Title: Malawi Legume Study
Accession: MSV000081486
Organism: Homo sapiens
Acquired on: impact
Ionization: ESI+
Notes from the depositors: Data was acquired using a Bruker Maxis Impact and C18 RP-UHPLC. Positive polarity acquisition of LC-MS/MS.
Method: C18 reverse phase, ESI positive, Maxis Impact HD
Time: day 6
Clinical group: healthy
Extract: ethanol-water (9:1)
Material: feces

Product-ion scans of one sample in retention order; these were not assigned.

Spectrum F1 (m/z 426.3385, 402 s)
85.029:999
175.143:116
180.964:132
196.934:128
227.082:104
243.144:188
256.134:116
263.210:152
323.096:116
329.324:116
343.758:164
365.261:120
366.314:112
367.289:209
380.898:112
405.749:108
424.284:148
424.341:156

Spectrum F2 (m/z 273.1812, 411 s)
84.057:43
111.118:38
117.091:52
119.096:38
128.152:56
137.099:50
156.015:52
162.113:69
190.950:54
191.032:41
205.160:43
231.225:40
233.081:56
237.188:40
256.121:45
271.253:61
271.315:54
273.180:999

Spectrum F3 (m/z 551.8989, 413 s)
97.993:674
117.091:674
157.041:699
184.073:699
186.127:999
193.174:724
230.893:699
233.206:874
273.173:824
298.053:674
339.333:774
369.339:724
451.328:874
458.156:824
462.233:799
479.445:699
513.318:799
516.315:874

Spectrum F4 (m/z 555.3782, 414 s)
109.104:248
131.087:239
175.133:451
233.193:309
245.146:318
282.172:248
282.855:230
313.270:256
321.839:239
326.731:336
335.241:318
361.248:371
369.340:336
512.524:327
518.491:248
553.095:283
553.390:301
555.378:999

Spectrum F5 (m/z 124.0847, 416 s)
83.063:53
84.041:76
124.088:999

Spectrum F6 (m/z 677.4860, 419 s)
213.037:80
266.282:91
291.189:86
404.170:97
413.223:83
423.189:100
425.165:88
463.280:80
536.501:205
537.488:108
538.523:628
539.413:100
539.509:157
540.532:94
554.371:86
575.135:83
660.782:94
677.485:999

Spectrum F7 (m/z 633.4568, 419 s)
115.077:92
144.097:83
166.089:80
218.854:142
264.281:77
266.262:80
274.091:130
280.109:92
286.247:77
310.095:77
349.116:80
349.870:92
423.899:98
465.440:101
519.270:113
555.221:92
630.418:83
633.461:999

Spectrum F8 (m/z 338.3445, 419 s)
82.021:70
83.083:161
125.134:88
135.116:70
163.152:70
166.144:82
170.982:76
246.915:85
270.989:102
290.167:67
297.175:88
299.191:102
311.188:158
317.219:70
321.313:172
322.309:76
329.213:102
338.343:999

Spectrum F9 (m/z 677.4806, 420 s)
162.114:102
184.071:63
265.277:71
284.292:66
308.061:66
356.183:68
421.256:63
492.694:89
536.502:107
537.513:105
538.528:289
539.528:94
586.018:71
639.229:68
674.210:73
675.036:68
675.376:81
677.480:999

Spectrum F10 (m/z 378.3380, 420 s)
80.934:56
81.070:65
96.087:68
99.118:65
118.090:62
133.092:74
149.111:68
162.016:68
168.090:125
198.868:59
201.052:74
218.042:89
311.177:83
319.111:68
331.220:68
359.341:83
375.374:95
378.336:999

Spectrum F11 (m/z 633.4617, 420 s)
79.058:57
81.063:43
93.073:55
130.090:55
132.092:55
151.031:51
211.038:48
224.069:96
335.125:51
378.332:58
380.167:48
387.188:45
441.262:62
494.482:72
495.501:53
595.054:53
630.625:63
633.459:999

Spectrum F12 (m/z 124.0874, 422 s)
83.062:33
124.088:999

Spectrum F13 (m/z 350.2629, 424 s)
80.949:628
95.085:942
96.087:742
107.081:514
109.101:514
125.004:799
131.007:856
149.018:571
173.082:999
173.114:599
184.073:771
200.007:685
223.091:599
264.277:571
313.103:571
313.206:970
313.277:742
350.260:542

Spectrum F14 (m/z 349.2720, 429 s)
86.098:49
97.028:70
119.052:58
149.024:58
169.087:55
227.208:92
260.223:55
263.120:70
270.171:64
289.189:113
331.189:116
333.325:49
347.202:79
347.699:70
349.271:999

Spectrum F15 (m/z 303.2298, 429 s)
107.968:73
119.084:76
128.952:64
149.103:64
177.167:55
180.099:73
184.076:55
195.132:67
209.160:52
237.106:85
240.239:67
245.222:52
259.255:73
280.040:76
280.729:61
287.153:67
299.154:67
303.231:999

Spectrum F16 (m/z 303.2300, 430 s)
80.949:49
113.062:59
137.111:45
150.133:42
197.075:54
216.111:38
276.025:54
280.201:52
285.238:49
287.127:49
287.243:49
303.232:999

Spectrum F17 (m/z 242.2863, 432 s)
85.064:71
113.132:58
123.086:68
126.026:97
153.090:58
167.026:58
201.180:81
202.952:65
204.122:78
215.064:75
242.286:999

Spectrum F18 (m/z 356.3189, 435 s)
95.086:98
99.062:128
118.086:999
119.078:64
131.084:83
155.001:59
199.175:88
216.065:103
288.928:54
303.301:61
311.317:61
313.290:182
317.001:101
331.307:280
332.311:64
335.061:56
354.318:125
356.315:145

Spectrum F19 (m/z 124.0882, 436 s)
82.067:88
83.064:25
84.047:55
106.065:35
124.087:999

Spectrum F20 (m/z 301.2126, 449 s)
104.081:25
147.021:22
151.150:23
192.181:21
202.186:21
220.209:19
239.235:40
240.245:74
257.253:65
258.140:20
258.212:47
258.252:185
259.255:26
275.248:23
276.263:48
277.242:20
277.272:40
301.214:999

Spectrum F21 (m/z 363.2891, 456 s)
82.946:66
113.060:56
125.023:56
149.012:53
168.041:64
171.001:53
180.100:48
182.081:64
229.883:61
241.932:76
243.846:51
305.243:48
332.302:51
339.232:74
347.186:53
361.131:43
361.364:66
363.292:999

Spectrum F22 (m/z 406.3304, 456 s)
95.007:32
107.969:33
163.088:45
177.089:53
178.121:36
180.100:48
184.072:71
243.033:35
275.107:38
303.242:36
321.075:68
339.220:48
351.207:38
360.330:177
373.328:47
378.212:35
389.193:35
406.331:999

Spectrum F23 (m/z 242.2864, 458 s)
95.087:50
113.130:112
197.057:59
242.285:999

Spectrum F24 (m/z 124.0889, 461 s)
79.049:75
83.056:44
84.045:25
107.062:64
115.959:23
116.966:29
124.088:999

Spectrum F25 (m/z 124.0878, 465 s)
84.037:20
124.087:999

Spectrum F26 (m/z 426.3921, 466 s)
128.116:105
138.126:132
166.124:294
184.134:132
184.884:114
212.945:96
240.269:195
242.281:237
300.289:96
310.313:96
380.378:171
386.801:93
408.346:96
408.386:999
408.448:99
409.386:237
424.502:96
426.397:699

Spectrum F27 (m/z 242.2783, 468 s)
101.060:511
137.083:557
141.167:999
165.976:395
172.109:581
184.937:372
195.978:441
202.109:395
223.124:488

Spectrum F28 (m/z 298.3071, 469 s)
122.101:298
128.951:328
140.081:433
165.090:477
210.226:283
239.239:328
256.265:999
257.270:611
279.241:283
283.168:402

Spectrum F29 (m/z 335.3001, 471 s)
77.878:121
137.092:116
149.104:130
150.059:111
165.104:135
166.106:106
195.175:145
208.870:135
219.015:116
223.173:97
266.282:106
303.137:97
317.298:101
318.295:179
321.283:101
332.877:135
333.160:116
335.305:999

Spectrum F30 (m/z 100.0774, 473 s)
83.086:132
97.009:176
100.076:999
